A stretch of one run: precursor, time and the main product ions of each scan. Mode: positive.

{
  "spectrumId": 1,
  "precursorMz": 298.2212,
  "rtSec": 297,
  "productMz": [93.0325,95.0848,109.1036,144.0430,145.0512,146.0620,158.0610,158.9901,159.0682,160.0730,168.0748,172.0758,173.0835,174.0937,176.0696,177.0642,183.0712,184.0762,185.0823,186.0894,187.0975,198.0903,199.0918,200.1040,202.0889,210.0876,211.0970,212.1042,213.0876,222.0874,224.1102,228.1409,242.1556,257.1806,271.2388,296.2021],
  "ab": [5.1,5.4,4.4,7.1,6.3,3.2,6.0,2.9,100.0,20.0,12.2,62.9,14.9,4.3,4.9,3.8,8.7,98.4,76.3,16.3,3.6,22.5,4.0,2.7,7.6,19.3,6.5,2.4,3.2,5.1,3.6,6.5,4.6,3.0,3.0,20.5]
}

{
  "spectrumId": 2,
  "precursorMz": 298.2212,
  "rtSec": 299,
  "productMz": [130.0640,132.0852,145.0503,146.0721,154.0568,158.0539,159.0688,160.0710,167.0707,168.0796,170.0613,171.0686,172.0752,173.0784,183.0693,184.0758,185.0819,186.0882,187.0902,187.9124,196.0830,197.1988,198.0892,199.0983,202.0800,203.1779,210.0902,211.1036,212.1113,214.1148,228.1325,229.1338,237.0255,242.1161,296.2054,298.2178],
  "ab": [1.0,0.6,0.8,0.9,0.6,0.7,21.5,3.4,0.8,7.3,1.4,1.0,12.5,1.9,1.8,17.4,21.2,7.8,1.0,0.8,0.6,0.9,6.7,1.2,0.6,0.6,1.9,1.5,1.8,0.8,0.9,1.0,0.6,0.8,3.5,100.0]
}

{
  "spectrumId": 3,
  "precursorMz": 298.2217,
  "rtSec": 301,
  "productMz": [146.0586,158.0614,159.0686,160.0749,168.0842,170.0614,172.0773,173.0830,183.0719,184.0760,185.0822,186.0898,187.0963,197.0851,198.0959,199.0931,210.0872,211.0993,212.1097,256.1653,296.1991,298.2196],
  "ab": [0.8,1.8,29.3,3.8,3.2,1.2,15.0,3.8,1.4,30.5,17.0,5.5,0.8,1.0,2.7,0.7,2.4,1.3,1.5,0.8,4.8,100.0]
}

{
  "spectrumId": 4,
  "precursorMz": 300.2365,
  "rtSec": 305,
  "productMz": [146.0641,158.0587,159.0684,160.0732,168.0815,169.0889,172.0765,173.0823,184.0758,185.0827,186.0885,187.0998,198.0934,200.1125,214.1218,298.2181,300.2325],
  "ab": [1.3,1.2,31.2,3.5,2.9,1.1,20.0,4.0,23.9,12.9,11.2,1.3,1.9,1.2,1.2,45.6,100.0]
}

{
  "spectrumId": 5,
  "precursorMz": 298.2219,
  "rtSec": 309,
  "productMz": [146.0596,158.0575,159.0689,160.0728,168.0791,169.0870,172.0757,173.0805,184.0760,185.0831,186.0882,187.0952,198.0902,199.0980,226.1194],
  "ab": [3.6,3.1,52.4,3.1,12.7,2.1,37.4,6.8,100.0,60.6,18.8,4.0,6.1,3.6,3.0]
}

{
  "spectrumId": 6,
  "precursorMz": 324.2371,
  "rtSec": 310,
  "productMz": [94.0621,120.0511,145.0394,159.0688,160.0796,161.0813,168.0782,171.0520,172.0743,173.0800,175.0937,182.1039,183.0685,184.0764,185.0820,186.0907,187.1007,188.0651,189.0676,190.0354,196.0789,197.0825,198.0926,199.0973,200.1049,212.1198,224.0964,225.1156,228.1411,229.1435,242.1559,243.2780,256.1801,308.1945,322.2719,324.2340],
  "ab": [4.2,4.3,2.9,13.0,4.6,4.0,4.5,3.3,44.6,5.4,3.5,4.2,3.8,22.4,31.0,8.5,5.7,4.2,3.8,7.0,3.6,3.2,31.1,23.7,7.4,5.2,3.9,5.4,3.1,3.1,3.3,5.2,4.0,2.9,5.3,100.0]
}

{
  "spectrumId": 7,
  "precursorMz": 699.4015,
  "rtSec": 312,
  "productMz": [73.0152,117.0533,125.0967,159.0656,168.0396,171.1440,211.1293,221.0444,229.0764,256.2010,271.0821,286.1784,287.1031,292.1724,300.2352,314.2108,315.1064,316.1031,333.1146,334.1166,357.1992,366.1836,407.2783,408.2891,409.2906,410.2933,503.2397,504.2433,531.2604,553.3336,555.3477,557.3348,596.3360,699.3941],
  "ab": [5.5,4.8,8.6,4.8,6.4,5.7,24.6,6.2,6.9,4.8,5.5,5.7,3.8,5.7,4.8,7.6,65.1,15.0,25.5,9.3,6.9,6.4,72.8,21.7,26.7,9.5,34.6,7.9,3.3,22.7,13.6,7.9,5.5,100.0]
}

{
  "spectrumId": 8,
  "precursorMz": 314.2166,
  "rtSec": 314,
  "productMz": [130.0694,132.0469,142.9971,146.0609,147.0670,158.0560,159.0691,160.0673,162.0543,172.0796,174.0539,175.0627,176.0696,177.0730,183.0710,184.0770,185.0850,186.0868,188.0715,189.0782,197.0800,198.0924,199.1018,200.0741,203.0237,209.0897,226.1208,227.0960,228.1251,232.0863,240.1375,245.1089,296.2162,298.2171,312.2124,314.2132],
  "ab": [3.1,1.8,2.1,10.2,4.8,7.5,18.5,3.9,10.8,12.2,12.6,28.7,6.3,1.8,4.7,14.7,4.8,12.4,14.0,5.1,1.9,15.0,3.5,2.2,1.8,2.1,1.9,3.1,2.1,2.1,4.7,4.1,3.6,2.1,2.7,100.0]
}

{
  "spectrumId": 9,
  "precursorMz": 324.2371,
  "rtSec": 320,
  "productMz": [130.0638,145.1007,146.0550,158.0601,159.0689,160.0749,161.0855,168.0834,171.0686,172.0755,173.0865,174.0867,176.0734,182.0971,183.0679,184.0764,185.0830,186.0936,190.0271,196.0841,198.0907,199.0942,200.1056,210.0897,211.1015,212.1095,224.1086,225.1171,226.1293,238.1093,254.1640,268.1719,270.1845,284.2402,296.1291,324.2325],
  "ab": [1.6,1.1,1.7,3.1,18.1,9.6,1.1,2.8,1.2,42.4,6.2,1.2,1.5,1.2,9.4,18.9,9.4,8.8,1.1,1.7,19.7,3.6,4.7,2.5,3.4,1.8,2.3,3.5,1.8,1.1,1.7,1.7,1.2,2.2,1.2,100.0]
}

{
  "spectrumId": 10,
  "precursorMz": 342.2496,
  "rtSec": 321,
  "productMz": [73.0313,95.0787,130.0711,145.0470,158.0601,159.0673,160.0662,163.0572,172.0788,173.0753,174.0779,175.0623,176.0704,183.0645,184.0728,185.0750,186.0630,187.0745,188.0784,196.0690,198.0859,200.1005,202.0981,210.0953,211.0851,212.1050,224.1154,228.1411,237.1236,238.1208,239.1302,244.1312,255.1710,294.1799,325.2400,340.2295],
  "ab": [19.9,17.2,13.9,22.5,48.4,82.1,41.1,14.6,100.0,18.5,26.5,49.0,12.6,22.5,47.7,16.6,15.2,17.2,13.2,41.1,15.9,13.9,23.8,38.4,19.9,16.6,14.6,19.9,19.9,17.2,24.5,29.8,13.2,13.2,21.8,70.8]
}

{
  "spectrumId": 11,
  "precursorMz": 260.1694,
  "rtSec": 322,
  "productMz": [133.0503,146.0594,147.0741,148.0717,158.0619,159.0732,162.0535,174.0493,175.0637,176.0675,186.0578,187.0649,188.0711,200.1095,202.1024,234.2564,258.1432],
  "ab": [11.2,42.8,5.5,9.5,5.7,10.3,5.5,5.7,100.0,14.1,31.0,4.9,36.8,7.2,8.3,7.2,14.1]
}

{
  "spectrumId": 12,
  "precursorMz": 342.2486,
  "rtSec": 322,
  "productMz": [79.0156,91.0513,95.0165,143.0808,158.0699,159.0693,160.0797,161.0454,162.0566,170.0945,172.0769,174.0661,175.0598,176.0667,183.0770,184.0808,185.0808,186.0944,188.0696,189.0762,191.0358,198.0883,199.0939,201.0797,215.0858,217.0910,226.1045,231.0965,238.1320,242.1621,244.1336,245.1364,267.1707,283.2779,324.2405,340.2327],
  "ab": [18.7,23.3,21.3,16.7,23.3,82.0,20.0,22.0,18.0,18.7,100.0,15.3,28.7,20.7,32.7,48.7,30.7,38.0,60.7,19.3,15.3,61.3,16.0,22.0,17.3,14.7,23.3,15.3,16.0,30.0,23.3,18.0,16.7,20.0,54.0,84.6]
}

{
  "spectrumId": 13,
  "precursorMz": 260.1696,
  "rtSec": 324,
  "productMz": [146.0621,147.0656,148.0671,172.0705,174.0838,175.0618,176.0695,186.0544,188.0718,189.0763,190.0768,199.9203,200.0645,231.1645,258.1487],
  "ab": [19.5,9.6,12.4,11.6,9.2,100.0,21.5,23.1,31.9,10.4,9.2,12.4,18.3,11.2,9.2]
}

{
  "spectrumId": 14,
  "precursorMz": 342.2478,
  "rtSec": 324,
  "productMz": [86.0910,99.0980,116.0484,158.0549,159.0686,160.0707,161.0732,162.0625,168.0806,172.0749,173.0795,175.0638,183.0685,184.0789,186.0757,188.0697,196.0755,197.0898,198.0923,199.0984,210.1008,216.1003,226.1430,230.1094,233.1263,243.1587,269.1541,280.1500,313.2392,322.2490,324.2422,340.2282,342.2450],
  "ab": [6.4,3.8,6.0,16.8,22.6,15.2,4.2,5.6,5.2,22.0,7.4,6.8,10.0,9.4,9.6,5.8,8.4,6.8,14.4,6.2,4.4,8.2,5.4,3.8,6.2,4.6,5.4,4.0,5.4,4.0,16.0,21.4,100.0]
}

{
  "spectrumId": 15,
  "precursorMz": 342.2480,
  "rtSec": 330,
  "productMz": [118.0689,130.0638,132.0485,144.0354,158.0618,159.0701,160.0715,162.0635,168.0804,172.0731,173.0850,174.0571,175.0649,176.0732,177.0472,181.0987,184.0759,186.0899,188.0724,189.0761,192.0678,197.0823,198.0906,199.1008,200.1094,202.0834,214.1240,216.1059,226.1236,238.1158,240.1364,252.1254,258.1526,288.2191,324.2345,340.2226],
  "ab": [16.9,23.1,28.7,23.7,51.9,100.0,22.5,44.4,18.7,88.1,79.4,15.0,78.1,15.0,27.5,17.5,31.9,45.0,35.6,17.5,18.1,20.0,22.5,30.6,15.6,23.7,35.0,16.2,15.0,15.0,21.2,17.5,28.1,21.9,29.4,53.7]
}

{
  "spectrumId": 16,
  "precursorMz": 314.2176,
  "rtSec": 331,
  "productMz": [105.0475,133.0465,146.0578,147.0641,159.0651,162.0615,171.0351,172.0787,174.0576,175.0613,176.0700,184.0815,185.0919,186.0625,188.0721,189.0732,193.0762,196.0635,198.0948,200.0733,202.0932,216.1059,232.0567,240.0969,242.1259,243.1187,298.0845,312.1985,312.3661],
  "ab": [5.6,9.5,21.7,14.8,20.0,21.7,5.8,14.5,7.5,100.0,24.2,6.7,5.6,9.7,52.6,9.5,8.4,6.1,7.0,27.8,14.5,7.8,8.1,6.4,5.8,8.1,6.7,15.6,5.3]
}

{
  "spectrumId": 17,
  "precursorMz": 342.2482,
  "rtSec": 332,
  "productMz": [109.1036,159.0675,160.0715,162.0534,172.0769,173.0835,174.0492,175.0637,177.0727,184.0788,186.0543,188.0695,189.0761,197.0823,198.0858,199.0961,200.1094,201.1141,202.0980,214.1240,216.0872,224.0962,225.1279,242.1755,296.3153,312.2357,314.2776,324.2299,325.2345,339.8990,340.2643,342.2435],
  "ab": [3.4,22.0,9.4,3.7,16.8,2.8,2.8,10.0,2.9,2.8,7.9,2.2,9.3,5.5,2.9,2.4,2.6,3.4,2.2,2.9,2.8,5.5,2.4,2.3,3.4,2.6,2.4,15.1,5.7,4.1,9.6,100.0]
}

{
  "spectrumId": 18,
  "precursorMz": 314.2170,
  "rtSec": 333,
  "productMz": [105.0671,108.0410,132.0412,146.0593,146.1236,147.0651,159.0731,162.0534,170.0945,174.0576,175.0609,186.0645,188.0745,189.0761,200.0823,201.0753,270.1795,271.1443,272.1844,296.3263,298.0735,312.1906],
  "ab": [12.8,21.6,25.7,35.1,21.6,48.6,18.9,20.9,19.6,20.9,100.0,14.9,72.3,22.3,16.9,14.2,17.6,13.5,13.5,18.9,23.0,37.8]
}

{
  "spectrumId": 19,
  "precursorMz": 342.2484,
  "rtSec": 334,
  "productMz": [91.0514,132.0486,134.0558,144.0355,145.0547,151.1514,158.0553,159.0662,160.0475,162.0535,172.0777,173.0825,175.0689,176.0649,185.0748,186.0791,188.0738,189.0807,198.0893,200.0735,212.1050,214.1656,224.1059,228.1411,245.1306,246.1396,254.1640,262.2552,323.3483,324.2387,325.2308,326.3151,339.2650,340.2458],
  "ab": [12.9,11.5,15.7,12.4,12.0,14.7,12.9,100.0,9.7,11.5,36.4,27.6,13.4,8.8,15.7,12.4,35.5,27.2,22.1,11.5,17.1,14.7,9.2,10.6,14.3,12.4,11.1,13.4,11.1,28.6,14.3,12.4,12.0,48.8]
}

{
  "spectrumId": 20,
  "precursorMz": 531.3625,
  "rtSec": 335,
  "productMz": [79.0530,81.0683,83.0469,85.0278,85.1003,93.0695,95.0846,96.0882,106.0758,107.0863,111.0780,121.1048,125.1321,133.1089,134.1074,135.1178,136.1178,137.1317,138.1320,153.1285,154.1328,161.1320,162.1378,163.1491,167.1481,171.1387,172.1412,179.1426,181.1626,182.1620,184.0703,197.1576,199.1662,223.1527,238.7361,259.8968],
  "ab": [3.6,16.7,7.4,3.8,5.0,5.6,21.4,5.1,3.2,6.5,3.9,3.5,2.9,4.4,4.1,32.5,3.7,39.9,3.8,100.0,8.1,64.7,8.3,14.4,2.8,36.7,7.7,26.9,8.9,3.6,3.2,2.9,7.0,3.2,3.2,3.2]
}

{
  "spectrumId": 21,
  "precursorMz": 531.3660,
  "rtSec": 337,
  "productMz": [71.0460,71.0836,81.0720,83.0838,93.0696,95.0850,97.0978,109.1038,111.0801,124.0933,131.0763,133.1055,135.1171,137.1344,139.1292,153.1278,154.1330,155.1401,157.1578,161.1326,163.1457,164.1506,171.1402,174.0747,179.1414,180.1567,181.1596,182.1709,197.1542,199.1684,205.0266,237.1140,294.3332,492.7083,510.3221,527.3374],
  "ab": [8.1,7.6,15.7,23.0,18.7,16.5,13.2,6.6,14.9,7.8,9.6,6.8,52.9,21.0,8.4,100.0,15.2,12.9,9.6,27.6,69.6,9.9,69.9,7.6,18.0,7.6,92.9,8.1,7.3,43.0,10.9,9.4,9.9,7.3,7.8,7.1]
}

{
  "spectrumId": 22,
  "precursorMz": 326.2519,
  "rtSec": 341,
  "productMz": [128.0582,146.0197,159.0665,160.0773,161.1299,172.0790,174.0495,184.0745,185.0793,186.0908,190.0349,199.0651,201.1118,213.1182,217.0724,221.1199,227.0834,231.0968,256.1394,273.1425,277.7123,306.3176,324.2280,326.2497],
  "ab": [6.0,5.6,16.9,4.4,4.1,10.6,4.1,23.2,8.4,4.8,12.6,3.8,5.6,4.1,9.4,3.6,6.7,4.3,5.5,3.8,4.9,5.6,9.0,100.0]
}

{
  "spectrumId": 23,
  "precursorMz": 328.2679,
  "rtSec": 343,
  "productMz": [128.0488,146.0621,158.0620,159.0714,160.0753,172.0784,176.0819,184.0753,185.0876,186.0995,191.0359,198.0950,199.0741,203.1144,221.1009,326.2480],
  "ab": [12.2,10.7,12.6,38.3,12.6,43.1,15.0,37.2,9.1,12.2,9.9,15.4,9.5,11.5,11.1,100.0]
}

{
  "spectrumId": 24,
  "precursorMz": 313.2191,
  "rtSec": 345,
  "productMz": [145.0701,146.0621,147.1271,159.0653,160.0717,170.0947,174.0326,175.0662,176.0703,184.0790,186.0572,187.0659,188.0735,198.0950,199.0831,200.0736,201.0846,202.0933,208.0770,212.0679,215.0906,258.2246,270.1904],
  "ab": [31.2,46.8,40.3,40.3,24.7,28.6,28.6,100.0,35.1,35.1,36.4,49.3,81.8,36.4,28.6,41.6,32.5,37.7,40.3,44.2,27.3,32.5,39.0]
}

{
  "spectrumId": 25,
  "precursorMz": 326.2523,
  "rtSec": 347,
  "productMz": [90.0324,110.9893,123.1153,146.0312,159.0704,160.0636,168.0834,172.0729,177.0388,183.0684,184.0735,185.0140,185.0855,185.1701,186.0890,188.0784,190.0428,198.0859,199.0919,200.1095,205.1907,228.1314,231.0869,255.1404,256.1704,256.2616,273.1423,287.1166,310.3241,324.2467,326.2486],
  "ab": [3.0,4.6,5.0,4.5,16.9,3.2,13.3,14.1,6.4,3.5,17.6,3.5,26.2,4.6,17.1,3.0,3.7,11.3,4.3,3.8,4.6,4.3,3.0,3.2,2.9,5.3,3.5,3.7,4.5,3.8,100.0]
}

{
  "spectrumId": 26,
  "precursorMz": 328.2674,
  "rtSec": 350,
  "productMz": [146.0622,159.0677,160.0656,172.0748,173.0754,184.0753,185.0825,186.0904,187.0931,200.1097,201.0124,228.1356,237.1141,245.1109,255.1306,269.1752,272.1323,297.1503,314.1652,326.2458,326.3874,328.2630],
  "ab": [2.0,12.5,2.2,6.1,3.0,6.6,5.7,2.7,3.1,1.7,1.6,2.6,2.1,1.6,1.8,1.8,2.6,2.2,2.2,20.1,1.8,100.0]
}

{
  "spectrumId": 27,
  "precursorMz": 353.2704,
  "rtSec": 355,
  "productMz": [117.0737,155.0394,159.0704,160.0717,172.0787,173.0960,183.0685,186.0807,228.1314,337.3305,350.2713,351.2741],
  "ab": [22.9,25.2,31.3,22.1,100.0,27.5,20.6,16.0,22.9,16.0,16.0,20.6]
}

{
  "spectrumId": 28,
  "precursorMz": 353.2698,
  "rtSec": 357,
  "productMz": [134.0556,159.0658,162.0534,171.9574,172.0766,173.0835,174.0912,186.0905,215.1231,231.2127,267.3164,299.2190,311.2903,353.2717],
  "ab": [10.4,41.6,15.4,6.3,100.0,43.4,10.0,19.9,14.5,11.8,8.6,17.2,18.6,9.1]
}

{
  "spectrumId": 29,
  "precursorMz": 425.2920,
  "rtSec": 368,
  "productMz": [171.9704,173.9823,189.0940,262.0285,289.0151,291.0183,291.2467,293.0334,310.2010,321.1404,339.2419,377.3174,385.2455,422.2236,425.2857],
  "ab": [4.7,7.3,6.2,5.0,5.7,6.9,5.7,6.2,4.5,7.8,7.3,5.9,5.0,6.9,100.0]
}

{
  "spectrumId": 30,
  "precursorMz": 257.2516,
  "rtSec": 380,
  "productMz": [147.0652,159.0732,174.0913,175.0651,186.0558,198.9157,201.0845,202.0799],
  "ab": [23.5,28.4,21.6,100.0,96.1,36.3,18.6,19.6]
}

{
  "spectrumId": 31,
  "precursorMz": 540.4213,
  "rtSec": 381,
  "productMz": [73.0259,102.0961,123.1224,125.1249,174.0577,256.1085,268.1718,283.2626,284.2687,301.2956,340.3244,341.0372,341.3263,342.3360,366.3366,367.3301,471.2708,483.2459,488.0921,505.4520,538.4458],
  "ab": [11.9,17.8,7.8,10.4,13.0,9.3,7.0,49.3,23.0,9.6,100.0,4.8,25.9,12.2,11.9,10.7,10.4,10.4,7.0,9.3,7.0]
}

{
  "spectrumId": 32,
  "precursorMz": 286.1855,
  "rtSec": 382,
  "productMz": [146.0599,147.0694,148.0720,158.0622,159.0682,161.0573,162.0538,171.0689,172.0747,173.0793,174.0589,174.9622,175.0642,176.0673,178.0668,179.0634,185.9397,186.0577,187.0597,188.0731,189.0840,190.0791,199.0653,200.0737,201.0787,202.0898,214.0965,231.1551,232.1712,248.7871,258.1839,261.8429,263.1544,272.2022,273.2101,286.1816],
  "ab": [12.2,6.4,5.5,2.8,5.1,3.6,4.6,2.3,3.9,1.9,8.4,1.7,70.1,11.6,3.2,2.8,2.1,68.0,15.7,29.3,5.7,7.8,4.5,5.2,13.3,7.1,3.1,2.7,8.2,2.4,9.7,4.6,3.0,20.3,10.4,100.0]
}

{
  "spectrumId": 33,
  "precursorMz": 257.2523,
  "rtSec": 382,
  "productMz": [121.1081,135.1134,146.0623,147.0655,175.0623,186.0557,188.0700,195.1013,196.1354,200.0809],
  "ab": [15.3,12.4,16.9,27.1,100.0,54.8,15.3,14.7,11.9,7.9]
}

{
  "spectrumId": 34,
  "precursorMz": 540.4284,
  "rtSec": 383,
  "productMz": [105.0674,123.1297,133.0909,152.0698,191.1771,211.0761,237.1142,283.2617,286.1783,300.3013,301.2851,304.1908,326.3127,340.3229,341.3298,359.1311,496.2930,497.2893,497.4457,540.4264],
  "ab": [6.5,9.7,6.2,9.4,10.1,11.0,6.2,49.3,13.0,9.1,6.2,8.4,6.2,100.0,14.6,8.1,24.4,5.2,7.5,22.7]
}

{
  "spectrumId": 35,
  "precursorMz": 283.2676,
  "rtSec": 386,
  "productMz": [83.0836,95.0910,101.0617,121.1078,146.0584,149.1361,156.0806,174.0523,175.0609,186.0557,199.1276,200.0675,214.0876,254.1535],
  "ab": [12.4,9.0,12.4,7.5,12.7,13.9,15.7,11.6,27.7,100.0,8.6,17.6,20.2,10.1]
}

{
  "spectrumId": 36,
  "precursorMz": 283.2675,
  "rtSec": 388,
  "productMz": [79.0498,95.0913,113.1012,146.0546,159.0735,172.0791,174.0496,175.0661,176.0737,184.0792,186.0562,188.0691,197.0828,202.0894,226.0996,258.1839,270.0859,280.2998],
  "ab": [6.3,5.6,7.0,8.9,7.5,4.4,5.8,42.4,7.5,8.6,100.0,28.4,7.5,9.3,15.8,4.9,5.4,6.3]
}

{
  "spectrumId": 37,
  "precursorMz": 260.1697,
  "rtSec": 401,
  "productMz": [104.0500,130.0706,146.0692,147.0672,148.0712,159.0630,162.0529,175.0634,176.0727,186.0620,187.0999,188.0695,191.0879,253.2797,258.1562,260.1658],
  "ab": [3.8,7.0,6.1,11.1,3.4,7.9,4.8,49.7,10.1,3.0,3.8,9.7,4.0,3.4,6.8,100.0]
}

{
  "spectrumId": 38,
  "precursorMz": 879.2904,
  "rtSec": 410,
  "productMz": [116.0534,172.1155,173.1189,270.9665,286.0407,288.0362,471.1049,472.1082,473.1018,474.1102,475.0963],
  "ab": [6.3,23.9,2.2,2.4,8.8,3.6,100.0,16.9,48.7,10.5,3.8]
}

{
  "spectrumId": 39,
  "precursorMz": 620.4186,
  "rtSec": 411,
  "productMz": [120.0790,191.0887,221.1577,260.1640,286.1671,288.1870,301.1077,303.2573,437.2995,486.9243,507.3025,554.8687,579.3406,581.2244,617.3873,620.4111],
  "ab": [7.6,8.7,6.6,8.1,8.4,7.6,7.1,6.3,5.5,6.0,6.6,7.6,4.2,5.8,3.9,100.0]
}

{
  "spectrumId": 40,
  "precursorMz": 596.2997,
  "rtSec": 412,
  "productMz": [175.0599,177.1152,201.0845,215.0766,215.1420,230.1480,271.2075,284.1758,286.1808,288.1899,300.0910,313.1828,357.1282,436.0474,439.3546,497.2772,498.3125,517.0539,551.4805,557.3788,581.3627,596.2916],
  "ab": [5.4,5.6,5.2,6.2,5.0,7.5,6.8,6.0,14.3,7.3,5.4,6.0,5.2,4.4,4.2,4.8,5.0,5.2,4.2,4.8,5.6,100.0]
}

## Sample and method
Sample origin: Pseudomonas aeruginosa
MS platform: microTOF LC
This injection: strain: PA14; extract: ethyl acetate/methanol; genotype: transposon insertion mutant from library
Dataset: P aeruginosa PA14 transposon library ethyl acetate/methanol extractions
